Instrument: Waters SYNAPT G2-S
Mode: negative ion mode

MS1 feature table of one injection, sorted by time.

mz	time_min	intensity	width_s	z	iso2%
212.002	5.52	4.9e2	35	-	-
511.850	5.60	4.8e2	48	-	-
376.883	5.66	5.4e2	44	-	-
656.875	5.66	5.2e2	158	-	-
507.870	5.66	4.6e2	150	-	-
175.959	5.66	4.1e2	195	-	-
316.945	5.74	3.9e3	259	-	-
452.918	5.74	1.9e3	329	-	-
306.917	5.80	5.7e2	105	-	-
459.825	5.80	4.6e2	82	-	-
274.883	5.85	1.1e3	118	1	-
410.856	5.85	7.4e2	133	-	-
330.874	5.85	4.9e2	24	-	-
340.864	5.85	4.2e2	85	-	-
422.976	5.93	6.9e2	33	-	-
187.096	5.93	4.9e2	20	-	-
447.805	6.13	1.0e3	32	-	-
439.207	6.22	2.4e3	29	-	-
439.881	6.22	1.6e3	37	-	-
444.863	6.22	1.1e3	37	-	-
481.168	6.28	1.4e3	16	-	-
207.930	6.42	6.3e2	29	-	-
258.914	6.42	5.5e2	79	-	-
175.959	6.42	4.2e2	42	-	-
309.099	6.48	1.5e4	17	-	-
275.025	6.48	1.7e3	34	-	-
102.949	6.48	8.3e2	54	-	-
200.880	6.48	6.9e2	100	-	-
443.859	6.48	5.4e2	24	-	-
189.973	6.48	4.1e2	17	-	-
277.021	6.56	7.7e2	20	-	-
514.886	6.56	7.1e2	50	-	-
196.920	6.56	5.2e2	54	-	-
268.867	6.62	8.1e2	103	-	-
296.615	6.62	7.5e2	107	-	-
243.878	6.62	4.8e2	29	-	-
158.978	6.62	4.7e2	58	-	-
339.909	6.62	4.6e2	110	-	-
580.741	6.70	6.1e2	49	-	-
207.994	6.82	4.2e2	61	-	-
580.238	6.90	9.0e2	25	-	-
656.876	6.90	5.9e2	103	-	-
190.928	6.96	1.0e3	34	-	-
296.614	6.96	8.6e2	29	-	-
536.878	6.96	4.8e2	91	-	-
337.204	7.04	9.7e2	41	-	-
468.890	7.04	4.5e2	46	-	-
422.977	7.10	9.5e2	86	-	-
256.846	7.10	8.2e2	25	-	-
614.809	7.18	4.2e2	41	-	-
199.996	7.24	2.5e3	107	-	-
265.146	7.30	1.4e4	32	1	5
333.133	7.30	8.9e2	29	-	-
499.170	7.38	5.5e2	69	-	-
451.196	7.44	2.1e3	17	-	-
415.221	7.44	7.4e2	65	-	-
521.193	7.44	5.5e2	90	-	-
571.281	7.58	1.3e4	42	1	6
500.216	7.58	1.5e3	83	2	-
510.203	7.58	1.3e3	78	1	-
293.177	7.58	1.3e3	29	-	-
639.267	7.58	1.1e3	37	1	-
341.195	7.58	4.7e2	46	-	-
154.946	7.58	4.3e2	58	-	-
551.299	7.58	4.2e2	17	-	-
297.151	7.66	4.0e3	37	1	-
423.164	7.66	2.8e3	24	-	-
294.828	7.66	5.3e2	144	-	-
435.246	7.72	1.0e3	132	-	-
661.267	7.72	5.5e2	78	-	-
194.924	7.72	5.4e2	168	-	-
129.976	7.72	4.9e2	138	-	-
409.232	7.77	1.9e3	115	-	-
433.231	7.77	1.4e3	61	1	-
510.704	7.77	8.1e2	61	2	-
231.931	7.77	6.3e2	95	-	-
196.905	7.77	4.5e2	46	-	-
707.250	7.77	4.3e2	15	-	-
339.197	7.86	7.9e3	46	1	-
407.182	7.86	7.5e2	37	-	-
200.497	7.86	6.6e2	58	-	-
336.853	7.86	5.0e2	49	-	-
477.219	7.86	4.4e2	17	-	-
499.212	7.91	6.2e3	91	2	-
438.266	7.91	9.3e2	136	-	-
777.359	7.91	7.2e2	37	-	-
478.840	7.91	6.1e2	100	-	-
447.129	8.00	4.3e3	13	1	-
344.150	8.05	1.7e3	46	1	-
266.149	8.05	1.1e3	37	-	-
341.001	8.05	8.5e2	17	-	-
809.381	8.14	5.0e2	44	-	-
807.368	8.14	4.4e2	20	-	-
499.168	8.14	4.2e2	25	-	-
343.245	8.20	2.3e3	17	-	-
315.252	8.20	1.8e3	17	-	-
118.927	8.20	1.7e3	170	-	-
599.311	8.20	1.5e3	86	-	-
597.296	8.25	3.3e3	46	1	-
437.262	8.25	2.9e3	161	-	-
793.388	8.25	1.8e3	83	-	-
437.216	8.25	1.4e3	87	1	-
439.302	8.25	4.9e2	61	-	-
451.196	8.34	8.6e3	41	1	8
309.172	8.34	5.2e3	24	1	-
381.228	8.34	4.0e3	29	1	-
309.099	8.34	2.4e3	53	1	-
279.162	8.34	1.9e3	34	-	-
307.192	8.34	5.1e2	103	-	-
810.519	8.34	4.6e2	107	-	-
473.176	8.39	1.4e3	34	-	-
379.153	8.39	8.7e2	37	-	-
792.377	8.39	8.2e2	78	-	-
158.868	8.39	4.7e2	75	-	-
815.368	8.39	4.7e2	70	-	-
176.859	8.39	4.2e2	107	-	-
395.254	8.48	6.5e2	70	-	-
600.314	8.48	5.9e2	78	-	-
558.784	8.48	5.1e2	54	-	-
461.245	8.48	4.5e2	54	-	-
813.355	8.48	4.4e2	49	-	-
311.166	8.53	1.8e4	34	1	5
114.934	8.53	2.3e3	170	-	-
791.374	8.62	1.5e3	83	-	-
328.901	8.62	1.4e3	173	-	-
371.240	8.62	1.2e3	12	-	-
354.826	8.62	9.4e2	87	-	-
794.391	8.62	8.8e2	90	-	-
524.293	8.62	7.4e2	87	-	-
297.242	8.68	2.1e3	17	-	-
301.156	8.68	1.9e3	20	1	-
118.933	8.68	6.3e2	177	-	-
410.237	8.68	5.0e2	67	-	-
618.361	8.68	4.2e2	75	-	-
321.208	8.73	3.7e3	33	1	-
174.864	8.73	1.0e3	124	-	-
192.928	8.73	9.4e2	228	-	-
168.989	8.73	4.4e2	37	-	-
435.201	8.82	1.5e3	84	-	-
396.887	8.82	1.4e3	145	-	-
295.227	8.82	7.8e2	33	-	-
617.355	8.82	5.3e2	90	-	-
177.903	8.82	4.5e2	99	-	-
195.905	8.82	4.2e2	58	-	-
464.874	8.88	6.2e2	161	-	-
218.853	8.88	5.3e2	99	-	-
299.257	8.96	1.1e4	17	1	-
146.923	8.96	5.2e2	227	-	-
176.895	8.96	5.0e2	133	-	-
425.254	9.02	3.2e3	38	1	-
353.198	9.02	3.0e3	46	1	-
398.883	9.02	5.8e2	190	-	-
684.804	9.02	5.3e2	34	-	-
351.218	9.10	1.8e3	46	-	-
459.208	9.10	8.2e2	96	-	-
260.915	9.10	6.6e2	231	-	-
710.730	9.10	4.9e2	34	-	-
391.222	9.16	5.9e3	104	-	-
271.227	9.16	2.0e3	29	-	-
808.655	9.22	5.7e2	29	-	-
510.785	9.22	5.5e2	34	-	-
455.246	9.22	4.3e2	41	-	-
436.782	9.30	4.5e2	100	-	-
299.257	9.36	3.0e3	17	-	-
770.498	9.36	6.4e2	38	-	-
330.897	9.36	6.3e2	107	-	-
698.773	9.44	1.2e3	46	-	-
546.828	9.44	1.0e3	58	-	-
275.883	9.44	7.6e2	79	-	-
377.243	9.44	7.5e2	128	-	-
614.813	9.44	6.8e2	46	-	-
769.492	9.44	6.6e2	62	-	-
213.014	9.44	4.5e2	26	-	-
377.269	9.51	5.5e3	46	1	14
256.845	9.51	3.0e3	38	-	-
410.856	9.51	2.4e3	55	-	-
562.801	9.51	1.7e3	58	-	-
478.842	9.51	1.5e3	58	-	-
392.225	9.51	1.4e3	112	-	-
691.526	9.51	1.3e3	38	1	-
217.853	9.51	1.0e3	33	-	-
322.795	9.51	8.3e2	45	-	-
257.845	9.51	7.7e2	29	-	-
662.820	9.51	7.4e2	91	-	-
332.841	9.51	7.1e2	54	-	-
100.926	9.51	7.1e2	150	-	-
195.905	9.51	6.5e2	62	-	-
384.767	9.51	6.1e2	45	-	-
484.787	9.51	6.0e2	43	-	-
588.726	9.51	5.9e2	29	-	-
580.775	9.51	5.6e2	38	-	-
468.719	9.51	5.0e2	45	-	-
154.947	9.51	4.8e2	111	-	-
160.935	9.51	4.6e2	145	-	-
750.786	9.51	4.5e2	67	-	-
836.748	9.51	4.5e2	41	-	-
346.812	9.51	4.4e2	54	-	-
196.025	9.51	4.3e2	41	-	-
116.928	9.59	4.5e4	178	-	-
117.929	9.59	5.7e3	167	-	-
